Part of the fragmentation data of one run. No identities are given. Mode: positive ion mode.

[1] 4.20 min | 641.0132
m/e          rel. int.
=========================
264.9419     111
281.0769     137
287.9108     137
307.9178     120
331.8393     167
340.1208     120
400.8362     132
455.1224     103
456.3121     107
518.0070     141
546.3904     115
579.4276     111
582.0356     120
588.9789     128
594.9197     111
594.9852     107
599.4548     128
602.0223     551
621.8980     107
622.4467     175
639.2311     141
641.0048     1000

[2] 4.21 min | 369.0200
m/e          rel. int.
=========================
87.9809      540
196.9235     508
205.8968     524
229.9342     635
249.1825     508
253.0796     556
254.9253     651
264.9227     524
265.9481     571
267.9482     587
269.9375     635
309.1916     587
316.9866     540
328.3641     698
328.6909     571
329.9550     556
338.7439     540
348.7488     603
349.0092     1000
352.2736     524
352.8759     540
358.0112     730

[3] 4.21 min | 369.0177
m/e          rel. int.
=========================
220.8325     354
222.9445     319
228.9111     491
229.9236     336
238.0046     302
246.9232     431
247.9382     535
311.9397     379
330.6595     328
331.2234     328
337.0006     405
338.7191     457
339.0065     1000
339.2215     310
349.0086     776
352.1699     405
353.9602     474
355.9546     405
357.4379     422
358.0035     336
360.0118     328
369.0173     431

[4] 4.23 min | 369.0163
m/e          rel. int.
=========================
185.9493     404
217.9817     344
226.9091     344
226.9774     293
247.9308     818
268.9279     273
271.9339     303
285.9788     303
297.9899     323
304.9732     293
306.9465     354
309.8490     374
310.0045     394
329.7577     283
333.9563     333
334.9788     283
348.0004     354
348.7231     273
349.0067     434
360.0149     1000
367.1857     273

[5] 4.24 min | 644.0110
m/e          rel. int.
=========================
275.9695     32
334.9368     44
336.8947     31
337.0065     29
351.9739     29
371.9597     30
412.9680     33
424.0325     30
448.1140     30
457.8832     35
499.0018     53
502.3358     32
525.5602     31
576.3631     36
600.5552     31
602.0131     70
625.9235     46
640.9120     32
641.0012     294
641.2390     41
641.5032     44
644.0106     1000

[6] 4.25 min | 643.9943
m/e          rel. int.
=========================
227.7849     199
274.9187     213
316.8760     213
327.9493     221
380.0008     221
382.8207     279
389.9778     191
442.9047     243
493.8195     235
508.7321     213
511.6237     272
517.9984     199
560.9836     243
570.7328     191
582.0142     301
601.9705     287
602.0216     934
604.0469     191
609.1419     243
610.3972     221
641.0009     1000
641.5087     735

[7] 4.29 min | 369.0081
m/e          rel. int.
=========================
120.9752     356
134.9263     261
245.9627     252
247.9319     669
271.9327     270
276.9838     270
285.9512     356
297.9783     270
298.7282     261
309.9586     278
327.9629     261
328.7231     278
331.2353     348
331.9487     330
340.0008     270
349.0073     1000
349.9339     339
356.8326     270
357.2287     261
357.9693     261
358.0113     348
367.2658     252

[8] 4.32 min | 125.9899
m/e          rel. int.
=========================
84.9594      1000
97.0039      49
102.9388     52
102.9722     475
110.0749     52
116.9691     59
120.9817     136

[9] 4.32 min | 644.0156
m/e          rel. int.
=========================
163.9500     52
178.9284     33
232.0875     39
260.9381     35
266.9858     41
318.0706     33
332.8595     55
334.0754     42
410.0494     34
459.5593     41
522.0549     37
555.6036     34
564.8574     39
577.8871     34
582.0148     68
602.0241     115
604.0195     38
606.4215     34
621.7869     39
641.0071     186
641.5062     76
644.0099     1000

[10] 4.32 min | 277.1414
m/e          rel. int.
=========================
84.0792      83
91.0529      124
117.0677     86
149.0246     155
155.0835     118
155.9326     72
177.0058     109
177.0393     72
179.0833     149
191.0846     152
204.0943     129
205.0995     83
207.0506     72
215.0880     86
218.1108     187
224.0341     92
233.1338     193
234.1416     75
251.9910     69
260.1233     129
275.2718     69
277.1415     1000

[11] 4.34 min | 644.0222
m/e          rel. int.
=========================
98.9765      202
120.9764     174
148.0427     169
311.9553     213
316.9502     185
323.8015     180
351.9630     258
391.8382     180
477.9909     197
502.0534     202
520.0026     236
533.4485     169
582.0085     331
589.0334     202
601.9791     236
602.0250     1000
602.9990     202
603.8132     191
628.4410     191
639.9684     253
641.0071     679
641.5053     320

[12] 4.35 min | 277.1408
m/e          rel. int.
=========================
91.0525      296
99.9869      232
134.0282     240
155.0864     216
167.0671     264
178.0791     232
192.0916     184
203.0849     360
206.0124     192
212.8620     248
218.1101     560
230.0030     192
233.0112     240
233.1356     736
240.0737     264
240.9692     280
249.1025     208
254.9518     184
257.2627     232
266.9102     192
268.9766     192
277.1403     1000

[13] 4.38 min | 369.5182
m/e          rel. int.
=========================
162.9216     541
174.9804     541
185.9542     492
245.9360     983
247.9334     1000
254.9280     836
265.9330     492
269.9377     606
280.2307     574
285.9998     705
288.9830     1000
317.9953     492
320.3938     508
328.9981     771
332.9363     918
338.7412     492
339.0015     639
348.6791     508
357.0184     574
358.0177     558
358.2323     508
360.0131     771

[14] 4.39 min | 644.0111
m/e          rel. int.
=========================
157.1295     36
209.9499     44
287.9480     40
314.9304     46
328.0489     38
341.0363     39
347.2005     49
495.0881     50
518.0141     46
540.4039     46
542.0129     46
562.0107     73
562.9981     38
582.0131     43
592.4203     40
598.0283     42
602.0249     76
603.0344     86
640.9079     42
640.9979     179
641.5056     109
644.0154     1000

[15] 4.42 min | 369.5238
m/e          rel. int.
=========================
139.0729     272
241.9472     368
243.9426     368
245.9453     280
247.9321     368
285.9448     272
307.9577     336
309.0538     360
335.0533     264
339.9894     280
343.1596     496
348.0071     976
348.7234     296
349.0086     1000
358.0086     440
360.0118     608

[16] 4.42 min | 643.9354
m/e          rel. int.
=========================
113.0556     115
208.9677     119
229.9206     137
254.9245     132
358.0036     137
435.9775     273
455.9883     194
538.0092     167
547.6251     137
559.1099     123
597.9453     163
602.0070     229
602.0354     269
602.0734     123
602.8684     128
602.9520     123
621.0331     137
627.1918     119
639.9828     150
641.0057     1000
641.4426     150
641.4988     128

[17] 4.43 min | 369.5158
m/e          rel. int.
=========================
120.9785     325
135.0806     278
160.9245     365
194.9707     278
207.0814     238
229.9288     254
243.9352     349
246.9261     516
247.9329     1000
251.9203     238
254.9289     325
277.9410     262
285.9369     349
296.7804     286
313.9482     421
337.2275     230
339.0115     437
340.2141     286
348.0020     437
349.0018     857
360.0077     373

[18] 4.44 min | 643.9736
m/e          rel. int.
=========================
125.9902     333
175.9551     275
183.0261     255
227.0594     265
232.9998     333
289.9135     265
297.1924     265
304.9970     265
386.8552     304
393.1492     323
510.5729     314
514.9854     549
517.9990     441
536.9590     284
582.0247     549
587.4469     265
597.9575     353
602.0201     863
603.0320     294
622.0217     971
641.0062     1000
641.5127     372

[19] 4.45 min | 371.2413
m/e          rel. int.
=========================
129.0452     166
169.0430     161
171.1037     166
198.1580     246
243.9285     206
245.9374     191
247.9326     704
282.9170     181
311.9480     266
313.9424     286
317.9919     186
326.9633     241
327.9597     186
338.9939     211
348.3080     191
349.0060     1000
353.9508     236
357.3953     226
358.0113     613
360.0127     804
369.0216     251
371.2432     623

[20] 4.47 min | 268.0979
m/e          rel. int.
=========================
94.0553      49
136.9910     39
149.0108     55
169.0438     51
173.0181     76
184.0776     62
184.1112     234
185.1181     57
209.1049     64
212.1098     172
212.9047     45
213.0716     41
213.1106     127
229.9827     41
237.0954     68
243.1026     49
251.2029     39
252.2088     45
255.1123     47
266.1197     57
266.1499     43
268.0996     1000

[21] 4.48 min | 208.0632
m/e          rel. int.
=========================
143.9988     704
150.0641     184
184.1115     1000
194.9731     296
197.0564     490
199.0602     388
204.0174     173
206.0608     357
208.0631     816

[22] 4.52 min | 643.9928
m/e          rel. int.
=========================
179.0125     121
184.9535     184
260.9204     184
262.0631     126
279.9483     135
291.9681     140
375.9485     126
382.9471     121
469.6523     217
519.4837     135
536.8831     140
562.0078     391
577.6857     169
582.0073     184
597.1449     188
601.0305     174
602.0246     483
618.6405     150
641.0074     1000
641.5165     145
641.9990     121
642.1725     121

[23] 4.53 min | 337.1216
m/e          rel. int.
=========================
99.9830      390
135.0026     634
145.0071     390
199.0441     658
256.9059     415
259.8887     512
269.8160     732
270.9975     683
287.1433     537
291.9767     537
299.0143     829
303.2002     415
309.1303     585
310.8983     488
316.9965     439
317.0201     658
320.0190     708
330.8397     610
331.1838     854
331.2109     1000
335.2089     512

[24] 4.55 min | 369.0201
m/e          rel. int.
=========================
109.1005     213
183.9799     200
204.9672     258
216.0647     303
233.0826     239
246.9210     381
247.9328     465
269.9388     335
278.9409     277
288.9846     310
327.9774     226
331.9532     258
338.7509     374
343.1708     232
348.0122     316
348.7118     232
348.7456     323
349.0111     503
349.9581     271
350.0038     316
360.0103     1000

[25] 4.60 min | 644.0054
m/e          rel. int.
=========================
116.0020     34
127.0050     41
177.1014     44
244.9326     38
267.9550     37
331.9527     45
349.9364     37
371.9711     40
467.9579     38
481.9559     42
518.0098     57
579.0473     36
582.0156     36
601.9701     79
602.0191     360
607.0226     44
618.9599     62
624.0554     36
626.9608     45
640.9962     171
641.5000     122
644.0107     1000

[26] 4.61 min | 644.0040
m/e          rel. int.
=========================
246.9670     34
288.9219     36
303.0121     30
317.0642     39
338.8957     40
435.9861     29
481.5011     29
484.2066     37
527.9443     32
536.9000     34
542.0026     39
561.4340     30
562.0003     47
579.0121     44
582.0721     35
596.9572     37
602.0343     117
603.0204     52
625.0099     55
641.0045     197
641.4890     48
644.0103     1000

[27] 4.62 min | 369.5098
m/e          rel. int.
=========================
100.9719     241
138.9881     331
209.9333     241
212.9197     609
216.9866     271
245.9370     286
247.9297     1000
249.9351     248
267.9398     406
290.9367     308
298.7942     293
311.9477     248
319.2505     271
327.0002     248
331.9476     323
335.1812     248
338.6805     278
348.7314     331
348.7684     301
349.0025     639
353.9535     256
358.0086     391

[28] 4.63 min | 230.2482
m/e          rel. int.
=========================
85.1001      86
116.0727     56
119.0032     83
156.0435     121
168.8061     56
168.9115     50
177.0160     83
189.0048     53
196.9473     83
206.9251     50
209.0372     47
209.0860     56
212.2345     92
230.2504     1000

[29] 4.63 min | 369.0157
m/e          rel. int.
=========================
95.0839      229
128.9931     305
211.9294     237
245.9342     290
247.9289     649
254.9317     466
268.9267     275
280.9875     229
288.6898     290
308.1975     229
308.6969     221
313.9007     252
338.6779     221
339.2215     366
339.7328     405
348.7463     221
349.0053     1000
353.9516     229
355.9611     244
356.9462     305
357.7577     244
358.0068     405

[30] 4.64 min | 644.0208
m/e          rel. int.
=========================
110.0713     187
134.0431     288
155.0596     216
188.9222     187
227.9631     295
251.9680     187
316.9943     209
356.9306     360
389.9938     187
455.9953     259
520.1792     281
537.9340     216
550.9754     223
572.0244     237
573.4623     245
580.9941     209
583.4387     187
584.3607     201
602.0331     288
618.1177     216
631.9959     209
640.9950     1000

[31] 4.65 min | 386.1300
m/e          rel. int.
=========================
99.0749      92
125.0615     137
157.0373     84
190.9792     78
193.0411     92
203.1078     84
229.1065     177
229.1368     90
230.1124     300
231.1250     115
232.1188     84
241.1091     81
249.2236     87
282.0012     81
293.0569     140
293.3213     118
304.1910     92
312.0818     84
341.0349     104
377.0186     101
378.0204     92
386.1277     1000

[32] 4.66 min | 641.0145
m/e          rel. int.
=========================
156.9843     184
263.9504     192
269.0401     220
298.8337     192
341.2330     192
345.0204     184
372.9042     213
386.9271     184
392.8295     206
399.0376     184
509.8654     213
522.0082     192
528.3776     199
532.9749     305
542.0073     376
556.9824     199
580.5277     199
600.9738     206
602.0164     383
603.0196     362
636.9255     277
641.0092     1000

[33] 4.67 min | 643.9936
m/e          rel. int.
=========================
117.9944     248
170.0372     283
175.0980     310
181.0040     239
197.0267     248
232.8828     257
239.2503     275
277.9797     275
309.7597     310
348.0117     275
359.8072     248
368.9709     265
417.1973     239
424.8459     239
471.7688     248
494.8664     310
551.1497     248
562.0323     398
602.0201     1000
621.9950     275
641.0066     1000
641.5045     372

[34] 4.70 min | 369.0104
m/e          rel. int.
=========================
99.9640      318
125.0381     345
135.9963     273
136.9003     264
190.1358     327
229.9206     555
242.9053     373
243.9386     673
247.9314     1000
271.9295     482
275.9423     327
276.8977     309
276.9834     282
290.9194     273
308.6805     318
308.9948     336
329.0227     291
339.7182     464
341.1743     345
358.0146     318
360.0117     418
369.0095     282

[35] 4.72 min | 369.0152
m/e          rel. int.
=========================
154.9281     282
171.9518     367
212.9142     282
246.0329     265
247.9321     1000
247.9758     273
268.9170     333
288.9872     282
297.9905     248
307.9941     350
313.9463     342
317.1756     248
318.9533     282
321.2410     282
331.9584     308
338.6949     350
339.9410     282
343.9620     273
349.0058     530
350.0019     419
359.0139     291
360.0111     393

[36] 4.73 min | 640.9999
m/e          rel. int.
=========================
86.0945      134
163.0742     106
179.0440     126
188.9189     106
291.1550     110
304.0411     134
402.9118     126
439.8982     197
460.0792     114
477.2289     157
498.0577     102
509.2386     118
581.2521     134
582.0152     248
586.8924     106
595.1505     102
597.9543     126
599.9965     157
602.0178     669
603.0477     307
637.3983     130
641.0002     1000

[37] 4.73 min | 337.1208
m/e          rel. int.
=========================
99.9870      771
147.0262     600
151.0127     543
151.0922     829
171.9510     914
192.9926     886
204.9307     543
212.8471     800
219.0551     771
221.8558     743
223.0127     600
224.0804     800
245.7381     971
259.8612     457
280.9473     971
302.0963     800
308.9861     628
332.1125     1000
332.2227     486

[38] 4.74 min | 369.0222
m/e          rel. int.
=========================
191.1127     514
204.2541     722
226.9206     569
232.9231     542
243.9265     583
247.9342     1000
248.9843     444
273.1320     458
289.9808     528
298.2804     500
306.9911     500
307.3547     681
308.6877     556
317.0196     486
321.2182     514
327.9646     444
338.9936     528
342.2491     528
348.4240     500
349.0024     639
355.9577     486
360.0040     542

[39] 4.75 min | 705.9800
m/e          rel. int.
=========================
84.9092      59
112.9922     62
156.9902     67
168.0120     99
184.0739     111
198.0669     74
286.9606     94
289.9784     64
357.9157     74
371.8915     81
389.8150     64
443.8439     64
513.0429     86
588.9825     64
643.9364     113
644.0128     1000
645.0072     155
645.0475     126
667.0290     84
685.0319     71
699.7616     62
705.9877     212

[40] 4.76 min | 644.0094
m/e          rel. int.
=========================
80.9466      36
153.0623     37
216.9514     30
221.1295     35
254.9240     46
267.2904     32
355.9699     33
515.9707     46
534.8602     38
543.3411     40
556.9833     32
560.9422     38
563.0342     41
581.9985     36
594.9630     34
602.0284     127
612.9868     37
625.7689     43
641.0026     235
641.5067     121
642.0048     46
644.0105     1000

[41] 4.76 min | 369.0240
m/e          rel. int.
=========================
120.9651     351
138.9888     506
166.9717     377
167.9326     377
239.1145     364
243.9367     403
245.0234     428
247.9336     1000
267.9377     428
267.9913     442
288.9625     714
323.9233     480
329.1660     455
329.4070     416
335.7607     364
338.0022     818
341.0049     351
349.0088     779
358.0066     532
359.0044     390
360.0041     649
365.0702     442

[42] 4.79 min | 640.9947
m/e          rel. int.
=========================
161.9838     111
254.9097     115
260.0444     160
274.9503     126
324.0836     115
337.9145     118
360.1130     99
393.1908     92
396.0111     95
512.0108     103
517.9980     172
523.0375     122
526.8635     95
527.1204     126
541.9957     141
579.4431     92
582.0280     115
601.9449     156
602.0200     1000
603.0258     233
618.0221     115
621.0261     115

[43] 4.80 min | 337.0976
m/e          rel. int.
=========================
136.0847     380
139.0097     310
177.0301     296
189.0018     254
209.8699     310
230.9992     310
234.9499     366
249.0601     254
263.9331     282
266.9004     282
268.0973     620
270.8975     338
278.0526     225
282.0731     310
296.1463     1000
313.1345     380
320.9040     408
324.9882     479
331.1862     310
331.2183     310
335.1403     268
335.2224     254

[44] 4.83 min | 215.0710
m/e          rel. int.
=========================
92.9492      48
121.0165     117
131.9345     51
131.9761     61
136.0380     71
159.0609     74
184.1136     321
193.9904     53
194.0745     48
194.9343     51
195.9134     69
199.0532     97
204.0626     176
205.0321     48
205.8508     109
212.0755     59
212.1142     71
213.0699     64
213.1125     142
215.0697     1000

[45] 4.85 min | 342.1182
m/e          rel. int.
=========================
184.1114     162
212.1071     139
214.1165     22
268.0981     708
269.0978     130
270.0808     33
280.0610     33
286.1079     61
298.0749     104
305.0781     27
314.0883     149
315.0929     24
316.0877     215
328.1010     134
333.1106     271
333.2633     24
333.3322     42
333.8126     39
334.0953     186
335.0999     33
337.0969     28
342.1181     1000

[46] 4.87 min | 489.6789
m/e          rel. int.
=========================
184.1126     105
212.1076     104
213.1109     24
268.0972     593
269.1005     117
280.0648     45
286.1089     35
298.0752     123
314.0874     91
316.0864     236
317.0902     40
319.0985     61
328.1025     252
329.1064     26
333.1140     230
334.0970     261
335.1016     43
342.1183     626
343.1205     74
360.0765     23
388.1080     64
489.6791     1000

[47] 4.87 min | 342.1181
m/e          rel. int.
=========================
184.1136     110
185.1162     30
212.1065     205
213.1123     35
268.0977     707
269.1036     127
280.0661     24
286.1113     65
288.0863     24
298.0732     76
305.0859     47
306.0995     27
314.0862     88
316.0834     103
317.0970     24
319.0939     41
328.0995     207
333.1153     380
333.8384     31
334.0972     207
335.1092     31
342.1184     1000

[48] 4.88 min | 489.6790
m/e          rel. int.
=========================
184.1119     59
212.1072     64
268.0975     425
269.1000     84
280.0642     22
286.1077     22
298.0750     73
314.0856     61
316.0863     143
317.0890     28
319.0986     41
328.1028     182
329.1042     17
333.1144     161
334.0979     181
335.1021     30
342.1185     535
343.1217     51
378.0842     15
388.1077     46
487.0552     25
489.6797     1000

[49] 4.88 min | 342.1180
m/e          rel. int.
=========================
184.1115     84
212.1070     196
240.2329     75
268.0552     61
268.0956     598
269.0968     87
286.1120     95
298.0779     59
299.0802     44
314.0857     254
316.0846     205
317.0942     44
319.0974     59
328.1035     286
333.1144     490
333.2904     51
333.3225     69
334.0959     315
334.7781     44
335.1003     60
340.0893     42
342.1176     1000

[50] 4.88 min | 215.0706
m/e          rel. int.
=========================
103.0055     38
116.0080     40
121.0149     43
143.9943     37
152.0168     31
162.9546     41
165.0063     36
166.0628     42
174.9504     71
184.1128     278
195.0638     87
201.0558     84
204.0627     347
204.1086     42
205.0916     37
205.8415     40
206.0666     125
210.0562     41
212.0847     58
212.1073     185
213.1147     61
215.0696     1000

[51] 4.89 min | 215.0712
m/e          rel. int.
=========================
103.0048     166
113.9630     66
117.9991     39
131.9307     107
149.9387     41
157.1183     46
163.1338     39
169.9877     70
184.1121     162
190.0544     109
194.1128     81
194.9455     90
199.0549     96
199.9356     64
201.0543     61
204.0621     343
206.0559     64
206.0823     64
207.1976     63
212.1120     146
213.0672     59
215.0725     1000

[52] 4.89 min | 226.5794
m/e          rel. int.
=========================
123.1145     105
131.9759     286
135.0086     102
143.9974     82
172.0550     99
181.0392     134
184.1116     277
185.1179     93
190.0484     85
194.9458     76
195.0581     90
196.1639     96
200.0467     216
204.0609     114
206.0710     79
212.1081     201
213.0646     239
214.0550     175
215.0702     1000
223.0637     90
224.0505     87
224.0757     137

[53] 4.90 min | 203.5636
m/e          rel. int.
=========================
79.0697      611
163.0041     611
163.9731     389
181.0129     315
182.0979     352
184.1149     1000
184.9394     333
189.0332     519

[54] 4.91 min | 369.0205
m/e          rel. int.
=========================
149.1339     938
188.0077     708
204.8869     604
225.9323     604
229.9237     771
241.9038     521
243.9446     938
268.1020     625
274.9268     917
281.0617     521
287.9502     604
299.7317     1000
308.9906     688
316.9898     521
327.6767     562
339.1880     604
339.9931     604
345.0133     583
347.9969     667
358.0150     792
360.0213     896
364.1141     792

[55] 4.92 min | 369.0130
m/e          rel. int.
=========================
111.9954     574
120.9744     541
134.9274     492
135.1123     541
175.1374     492
247.9315     787
269.9363     754
278.0186     541
307.9880     853
313.9940     508
336.7413     541
339.9634     558
339.9993     1000
348.6835     558
348.7477     541
349.0046     869
349.4208     623
352.0096     524
357.0135     771
359.2841     705
367.1783     606
369.0137     787

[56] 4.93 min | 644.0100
m/e          rel. int.
=========================
99.9874      45
146.0989     38
264.2455     45
272.9320     35
289.0310     35
302.8493     42
330.9371     36
336.1208     238
339.2297     46
349.0004     36
351.9681     34
363.0470     35
374.0311     43
386.8827     35
388.0610     36
477.0036     41
547.3264     41
602.0225     177
622.0174     57
637.9655     38
640.9988     151
644.0123     1000

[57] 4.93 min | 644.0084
m/e          rel. int.
=========================
205.0035     35
298.9998     35
336.1249     127
342.1176     34
349.1282     50
350.8936     37
372.8969     37
409.1606     35
481.4286     34
488.8629     40
540.1681     37
587.9687     34
588.4778     35
594.0538     38
602.0278     92
603.9355     39
614.0561     37
635.2697     34
641.0024     228
641.5024     107
641.9925     51
644.0114     1000

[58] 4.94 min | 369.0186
m/e          rel. int.
=========================
229.1438     427
244.0290     520
245.9394     933
247.9351     1000
251.9529     400
267.9894     493
271.9317     400
288.6845     493
307.0719     400
311.9473     787
318.9839     373
329.9540     480
338.0045     387
339.0104     947
339.8694     507
345.8494     347
349.0084     507
353.9570     453
357.0133     387
358.0010     480
360.0044     613

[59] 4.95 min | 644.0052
m/e          rel. int.
=========================
90.9796      20
143.0531     20
218.9375     26
283.0581     24
314.9554     21
336.1216     90
350.8027     22
354.0273     19
455.9769     19
484.1884     20
490.1424     18
525.0634     21
563.9684     19
602.0197     35
604.0210     18
604.4907     28
625.5342     36
637.9791     19
641.0005     113
641.5035     22
642.0010     28
644.0104     1000

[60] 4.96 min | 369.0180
m/e          rel. int.
=========================
191.0309     389
211.9743     300
229.9217     578
245.9333     522
246.9163     511
247.9278     678
252.9544     322
277.8929     355
287.9896     333
307.9954     322
316.9434     478
317.9895     300
322.2151     378
333.9566     378
339.7127     333
348.7056     611
349.0023     1000
357.6688     556
357.9341     378
367.1770     311

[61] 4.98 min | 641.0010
m/e          rel. int.
=========================
154.8831     219
247.9375     319
290.9247     269
292.9429     277
300.2965     235
310.9560     202
310.9922     210
313.1911     286
316.9901     286
331.2660     202
333.2332     227
413.9782     260
426.7896     235
475.8115     260
498.0062     244
574.1406     286
591.6481     210
602.0275     311
614.9808     202
615.2430     202
616.3397     219
641.0039     1000

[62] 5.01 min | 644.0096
m/e          rel. int.
=========================
208.0309     61
232.8812     81
242.9298     84
262.9062     75
281.0047     69
333.0034     92
337.1988     61
440.0412     66
444.9919     66
449.0828     72
472.9912     66
476.4474     90
477.1315     81
536.9987     64
577.0425     107
583.4902     87
586.9067     98
602.0330     188
623.0930     72
623.3114     72
640.9994     202
644.0115     1000

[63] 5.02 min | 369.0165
m/e          rel. int.
=========================
123.9910     318
154.9842     282
178.8862     376
204.9760     424
216.9429     306
239.9351     282
245.9376     318
246.9234     553
247.9323     1000
256.9349     435
267.9391     412
306.9879     318
308.9794     459
313.9369     412
321.0424     318
339.6773     471
347.1744     506
348.4083     329
358.0110     765
359.2501     353
360.0115     459
369.0146     670

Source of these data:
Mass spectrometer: impact
Run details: method: C18 reverse phase, ESI positive, Maxis Impact HD; run type: standard
Project: Malawi Legume Study
Keywords: Stool, metabolomics
